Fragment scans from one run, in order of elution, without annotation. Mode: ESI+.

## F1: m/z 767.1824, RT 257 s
- 125.936	15
- 315.133	14
- 316.135	14
- 347.220	16
- 395.088	100
- 396.093	40
- 397.083	14
- 523.806	15
- 654.033	14
- 765.508	14

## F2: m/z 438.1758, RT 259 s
- 98.083	27
- 100.076	31
- 143.120	75
- 171.150	100
- 172.155	34
- 197.094	36
- 231.079	27
- 249.080	27
- 280.036	30
- 281.039	28

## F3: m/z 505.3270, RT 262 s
- 91.054	84
- 180.987	84
- 182.030	70
- 220.064	69
- 223.127	78
- 223.955	78
- 233.904	100
- 252.016	100
- 332.187	72
- 496.830	81

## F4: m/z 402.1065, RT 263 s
- 103.054	11
- 114.038	56
- 115.038	11
- 130.066	36
- 144.045	100
- 145.047	14
- 146.062	16
- 160.043	63
- 172.073	16
- 188.070	12

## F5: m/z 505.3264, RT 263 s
- 152.002	8
- 173.974	7
- 184.004	8
- 216.040	8
- 278.883	9
- 284.344	10
- 325.101	9
- 325.715	9
- 436.799	9
- 505.333	100

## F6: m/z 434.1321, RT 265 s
- 114.037	34
- 144.044	100
- 145.048	23
- 160.043	48
- 172.043	12
- 186.052	17
- 200.042	13
- 228.079	14
- 252.077	17
- 287.051	17

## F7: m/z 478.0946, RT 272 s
- 128.991	18
- 203.173	14
- 204.007	20
- 206.018	15
- 250.177	100
- 298.925	15
- 322.172	14
- 346.186	16
- 369.810	12
- 414.812	16

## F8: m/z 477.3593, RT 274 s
- 142.930	23
- 159.031	24
- 193.896	33
- 213.765	25
- 250.180	100
- 312.855	30
- 314.844	29
- 320.036	26
- 329.180	34
- 333.956	27

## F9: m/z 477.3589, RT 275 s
- 123.123	9
- 138.955	9
- 163.902	9
- 195.062	9
- 237.835	10
- 250.178	100
- 251.178	21
- 258.068	10
- 378.863	9
- 475.306	9

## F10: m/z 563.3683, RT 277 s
- 218.143	5
- 251.185	4
- 256.124	5
- 300.044	5
- 307.153	5
- 333.872	6
- 371.246	5
- 450.769	5
- 467.791	4
- 563.375	100

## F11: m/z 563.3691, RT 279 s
- 182.124	4
- 250.178	3
- 369.029	4
- 371.238	3
- 389.061	3
- 443.492	3
- 518.417	3
- 531.569	4
- 536.726	4
- 563.376	100

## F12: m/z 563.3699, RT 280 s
- 150.040	3
- 197.108	3
- 277.834	3
- 326.175	3
- 328.999	3
- 388.830	3
- 434.340	2
- 464.067	3
- 467.564	3
- 563.378	100

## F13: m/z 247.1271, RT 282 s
- 105.072	44
- 131.969	38
- 133.076	51
- 136.085	100
- 137.962	48
- 149.096	39
- 155.062	54
- 164.062	48
- 183.931	51
- 232.206	42

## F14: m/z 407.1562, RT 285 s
- 128.050	6
- 186.084	6
- 193.086	6
- 237.057	5
- 243.088	6
- 257.095	6
- 288.123	37
- 289.128	11
- 314.102	100
- 315.108	26

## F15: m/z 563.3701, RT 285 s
- 236.260	40
- 262.170	46
- 286.857	47
- 361.047	39
- 388.813	40
- 429.149	33
- 487.328	35
- 528.132	34
- 561.350	90
- 563.376	100

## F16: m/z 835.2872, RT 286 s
- 288.130	17
- 310.108	25
- 314.105	29
- 407.156	17
- 429.141	100
- 430.144	23
- 435.141	14
- 481.145	9
- 631.228	11
- 632.199	9

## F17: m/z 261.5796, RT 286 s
- 128.064	55
- 147.104	56
- 153.046	48
- 164.036	74
- 172.107	56
- 205.026	47
- 218.084	51
- 231.089	100
- 246.216	51
- 250.079	63

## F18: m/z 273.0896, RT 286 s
- 76.045	54
- 130.033	50
- 134.012	49
- 192.083	72
- 200.067	80
- 204.044	50
- 229.081	67
- 231.094	50
- 250.073	100
- 257.083	59

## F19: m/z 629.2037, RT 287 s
- 288.120	90
- 314.104	100
- 338.093	42
- 344.217	27
- 366.776	30
- 375.696	29
- 376.068	27
- 389.109	41
- 398.118	27
- 407.159	29

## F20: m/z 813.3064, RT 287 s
- 288.123	35
- 289.126	5
- 314.102	67
- 315.104	21
- 407.162	100
- 408.163	25
- 409.161	5

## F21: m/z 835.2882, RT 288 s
- 314.100	18
- 407.158	18
- 408.163	12
- 429.141	100
- 430.145	32
- 431.151	7
- 435.139	10
- 444.657	8
- 631.193	9
- 650.224	8

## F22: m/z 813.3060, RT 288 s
- 288.124	40
- 289.127	9
- 314.103	80
- 315.106	24
- 407.161	100
- 408.163	29
- 409.169	5

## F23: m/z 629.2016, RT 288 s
- 191.085	33
- 288.123	100
- 314.101	65
- 315.107	48
- 338.091	44
- 362.092	48
- 388.073	43
- 398.117	42
- 407.154	87
- 435.138	64

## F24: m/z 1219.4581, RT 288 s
- 288.123	10
- 314.104	22
- 315.106	9
- 407.161	100
- 408.162	29
- 409.163	5

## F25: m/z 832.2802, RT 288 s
- 288.123	22
- 314.103	34
- 407.159	30
- 408.165	19
- 429.143	100
- 430.143	28
- 435.136	19
- 444.139	12
- 631.200	20
- 650.214	10

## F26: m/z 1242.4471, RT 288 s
- 314.103	18
- 407.160	62
- 408.163	20
- 429.141	100
- 430.148	44
- 431.142	10
- 435.136	10
- 629.210	12
- 629.721	9
- 632.201	8

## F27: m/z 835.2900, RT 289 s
- 288.121	23
- 314.103	32
- 338.092	11
- 407.163	34
- 429.140	100
- 430.147	29
- 431.144	10
- 436.140	12
- 444.146	10
- 649.205	12

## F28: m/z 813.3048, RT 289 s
- 243.093	6
- 288.124	49
- 289.123	6
- 308.826	5
- 314.103	84
- 315.107	25
- 316.100	4
- 407.162	100
- 408.165	41
- 409.169	8

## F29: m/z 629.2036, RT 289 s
- 251.081	52
- 288.124	83
- 314.102	93
- 336.069	45
- 351.076	52
- 376.111	45
- 388.081	54
- 389.114	100
- 429.138	59
- 435.140	100

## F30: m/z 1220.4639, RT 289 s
- 255.863	19
- 288.134	29
- 314.100	29
- 315.102	17
- 396.956	18
- 407.099	19
- 407.161	100
- 408.163	21
- 451.128	24
- 494.951	18

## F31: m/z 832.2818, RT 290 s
- 288.128	42
- 398.123	33
- 407.142	29
- 429.145	100
- 444.150	29
- 602.127	34
- 643.584	32
- 667.987	29
- 679.175	31
- 691.017	43

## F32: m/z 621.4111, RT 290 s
- 165.111	10
- 205.072	11
- 415.075	11
- 417.231	10
- 484.551	12
- 495.336	11
- 499.918	12
- 515.882	13
- 547.327	10
- 621.419	100

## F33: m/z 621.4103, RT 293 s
- 132.998	2
- 155.065	2
- 174.132	2
- 215.134	2
- 476.858	2
- 485.950	2
- 572.885	2
- 575.842	2
- 583.476	2
- 621.416	100

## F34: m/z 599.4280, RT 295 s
- 162.886	54
- 175.139	36
- 269.903	40
- 288.118	36
- 314.103	100
- 315.112	40
- 347.097	35
- 389.481	35
- 415.042	42
- 509.932	41

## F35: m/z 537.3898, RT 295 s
- 97.992	70
- 241.923	70
- 257.084	68
- 329.140	75
- 353.890	68
- 368.842	75
- 372.409	81
- 376.800	68
- 461.002	100
- 470.763	81

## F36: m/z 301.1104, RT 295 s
- 116.050	49
- 140.056	34
- 202.088	35
- 206.097	49
- 208.947	33
- 214.067	55
- 232.094	51
- 241.072	47
- 249.796	32
- 288.124	100

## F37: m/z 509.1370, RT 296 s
- 96.079	42
- 152.063	49
- 165.067	59
- 167.087	100
- 168.087	46
- 216.950	33
- 217.954	35
- 235.157	28
- 277.177	20
- 348.946	22

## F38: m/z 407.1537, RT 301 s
- 148.120	27
- 203.102	27
- 216.069	29
- 224.106	29
- 226.053	33
- 288.131	51
- 289.089	35
- 314.105	100
- 315.105	29
- 320.017	39

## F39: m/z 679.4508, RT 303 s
- 120.081	19
- 155.963	25
- 204.249	19
- 266.165	22
- 299.131	19
- 409.272	27
- 486.270	27
- 527.081	20
- 543.293	20
- 679.455	100

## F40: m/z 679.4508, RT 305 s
- 155.968	90
- 347.178	96
- 349.801	90
- 372.885	94
- 387.132	94
- 423.236	88
- 453.261	90
- 527.570	96
- 540.781	100
- 669.227	90

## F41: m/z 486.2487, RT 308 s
- 157.049	37
- 177.125	100
- 179.070	35
- 215.095	61
- 252.089	32
- 314.212	32
- 332.176	39
- 428.885	34
- 429.180	45
- 457.200	60

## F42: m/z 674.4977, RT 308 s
- 186.999	59
- 226.946	58
- 315.823	64
- 418.964	74
- 437.188	80
- 438.183	100
- 441.386	58
- 517.805	61
- 548.991	81
- 552.887	61

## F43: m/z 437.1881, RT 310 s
- 47.909	24
- 121.062	19
- 178.982	19
- 206.940	24
- 240.837	19
- 251.898	20
- 301.901	19
- 303.120	39
- 385.406	18
- 437.190	100

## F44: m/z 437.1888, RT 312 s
- 51.004	8
- 98.983	6
- 126.017	8
- 140.024	7
- 223.805	6
- 242.883	6
- 272.966	6
- 303.121	10
- 419.212	6
- 437.193	100

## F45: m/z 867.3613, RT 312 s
- 247.132	4
- 276.210	5
- 437.194	7
- 453.164	100
- 453.311	5
- 453.883	5
- 454.169	28
- 455.167	19
- 456.174	6
- 644.386	5

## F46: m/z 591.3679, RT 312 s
- 115.036	46
- 135.071	37
- 213.118	41
- 229.052	38
- 358.434	41
- 446.237	43
- 493.927	37
- 494.919	46
- 546.355	44
- 591.362	100

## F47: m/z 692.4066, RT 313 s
- 157.039	16
- 160.076	16
- 177.051	15
- 256.229	15
- 292.908	15
- 437.002	16
- 437.081	15
- 437.191	100
- 438.198	39
- 439.194	19

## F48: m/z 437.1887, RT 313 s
- 119.088	11
- 138.013	4
- 147.032	4
- 156.102	3
- 169.040	4
- 171.054	4
- 266.717	3
- 284.908	4
- 303.121	4
- 437.191	100

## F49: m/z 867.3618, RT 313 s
- 111.908	4
- 120.950	4
- 204.949	4
- 351.870	4
- 414.166	4
- 437.187	6
- 451.982	5
- 453.166	100
- 454.169	32
- 455.167	17

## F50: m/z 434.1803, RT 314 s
- 107.087	100
- 135.075	61
- 152.879	62
- 155.057	59
- 221.121	48
- 245.043	60
- 271.212	56
- 346.048	55
- 355.906	49
- 396.833	49

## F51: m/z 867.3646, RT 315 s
- 107.963	22
- 133.984	22
- 135.007	26
- 402.012	24
- 437.188	43
- 453.167	100
- 454.172	42
- 455.165	29
- 624.097	23
- 657.754	25

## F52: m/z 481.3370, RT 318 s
- 99.092	100
- 100.090	14
- 134.074	14
- 211.113	13
- 225.997	16
- 226.042	15
- 283.139	15
- 340.179	13
- 418.350	13
- 481.341	43

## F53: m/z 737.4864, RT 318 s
- 231.027	100
- 233.962	64
- 295.227	85
- 405.196	74
- 408.830	69
- 438.269	72
- 531.964	66
- 644.736	67
- 647.929	75
- 661.460	71

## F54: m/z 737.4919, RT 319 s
- 157.019	100
- 185.999	84
- 304.898	86
- 309.128	72
- 333.877	74
- 370.817	91
- 375.995	100
- 380.900	78
- 396.089	81
- 595.102	98

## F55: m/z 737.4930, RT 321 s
- 128.955	6
- 158.973	7
- 261.028	6
- 310.107	12
- 327.319	9
- 405.445	6
- 596.185	7
- 639.643	6
- 667.855	7
- 737.503	100

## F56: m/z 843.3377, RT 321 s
- 310.106	100
- 311.108	25
- 312.114	3
- 328.114	8
- 429.147	21
- 429.980	3
- 430.144	7
- 437.199	4
- 445.768	3
- 447.163	5

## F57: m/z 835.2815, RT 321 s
- 137.094	8
- 216.003	7
- 245.877	8
- 288.353	7
- 300.766	8
- 309.034	9
- 310.105	100
- 311.109	30
- 328.118	21
- 429.146	15

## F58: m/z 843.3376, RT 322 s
- 310.105	100
- 311.108	12
- 312.109	5
- 327.085	3
- 328.119	5
- 429.148	21
- 430.139	7
- 431.155	4
- 437.197	12
- 438.200	9

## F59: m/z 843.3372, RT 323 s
- 206.932	35
- 288.914	33
- 297.814	29
- 310.104	100
- 429.143	53
- 437.194	35
- 437.224	28
- 464.964	31
- 499.176	27
- 651.714	28

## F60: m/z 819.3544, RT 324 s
- 336.390	26
- 398.767	22
- 405.169	20
- 410.327	23
- 437.191	100
- 437.885	27
- 438.191	24
- 438.252	28
- 473.150	29
- 563.175	20

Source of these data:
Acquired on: maXis
Run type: standard
Extract: methanol
Dose: 10 µM
Dataset: NIH Pharmacologically Active Library
MassIVE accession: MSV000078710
